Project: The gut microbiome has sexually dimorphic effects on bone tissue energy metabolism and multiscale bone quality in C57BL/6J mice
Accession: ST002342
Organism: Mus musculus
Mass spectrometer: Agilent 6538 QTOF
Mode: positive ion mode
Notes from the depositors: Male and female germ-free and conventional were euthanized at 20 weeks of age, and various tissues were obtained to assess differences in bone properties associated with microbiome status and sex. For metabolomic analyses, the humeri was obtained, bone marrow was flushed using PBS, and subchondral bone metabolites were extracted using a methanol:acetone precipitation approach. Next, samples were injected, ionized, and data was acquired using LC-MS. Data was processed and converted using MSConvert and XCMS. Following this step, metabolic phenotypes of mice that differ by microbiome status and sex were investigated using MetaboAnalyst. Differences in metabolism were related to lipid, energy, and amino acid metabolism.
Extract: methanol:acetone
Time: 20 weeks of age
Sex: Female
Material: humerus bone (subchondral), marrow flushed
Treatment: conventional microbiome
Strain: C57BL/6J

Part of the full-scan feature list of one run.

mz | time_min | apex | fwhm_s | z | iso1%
294.896 | 16.65 | 1.5e3 | 7 | - | -
244.915 | 16.67 | 3.3e3 | 35 | - | -
283.874 | 16.67 | 1.5e3 | 30 | - | -
111.940 | 16.69 | 1.6e3 | 15 | - | -
139.002 | 16.71 | 1.7e3 | 15 | - | -
108.957 | 16.74 | 3.3e3 | 75 | - | -
198.909 | 16.74 | 2.4e3 | 23 | - | -
180.894 | 16.74 | 1.8e3 | 30 | - | -
164.925 | 16.74 | 1.5e3 | 31 | - | -
142.974 | 16.76 | 6.1e3 | 309 | - | -
116.973 | 16.76 | 2.0e3 | 23 | - | -
1559.910 | 16.78 | 1.6e3 | 53 | - | -
120.949 | 16.80 | 2.6e3 | 41 | - | -
248.893 | 16.80 | 1.9e3 | 23 | - | -
107.965 | 16.80 | 1.8e3 | 56 | - | -
220.927 | 16.83 | 2.9e3 | 40 | - | -
123.054 | 16.83 | 1.8e3 | 19 | - | -
244.910 | 16.85 | 3.2e3 | 18 | - | -
310.794 | 16.85 | 1.9e3 | 12 | - | -
374.853 | 16.85 | 1.2e3 | 11 | - | -
141.957 | 16.87 | 2.2e3 | 16 | - | -
123.050 | 16.87 | 1.9e3 | 11 | - | -
132.899 | 16.87 | 1.6e3 | 26 | - | -
370.824 | 16.90 | 1.9e3 | 142 | - | -
305.154 | 16.90 | 1.7e3 | 19 | - | -
144.923 | 16.92 | 1.5e3 | 22 | - | -
176.889 | 16.94 | 1.3e3 | 16 | - | -
258.868 | 16.96 | 1.8e3 | 31 | - | -
139.002 | 16.99 | 2.0e3 | 37 | - | -
256.885 | 16.99 | 2.0e3 | 91 | - | -
138.994 | 16.99 | 1.8e3 | 46 | - | -
214.854 | 16.99 | 1.6e3 | 16 | - | -
140.981 | 16.99 | 1.2e3 | 15 | - | -
99.998 | 17.01 | 2.6e3 | 248 | - | -
198.905 | 17.01 | 2.5e3 | 41 | - | -
370.831 | 17.01 | 1.7e3 | 12 | - | -
148.906 | 17.03 | 2.4e3 | 188 | - | -
216.867 | 17.03 | 1.9e3 | 18 | - | -
245.095 | 17.03 | 1.4e3 | 27 | - | -
112.987 | 17.03 | 1.4e3 | 26 | - | -
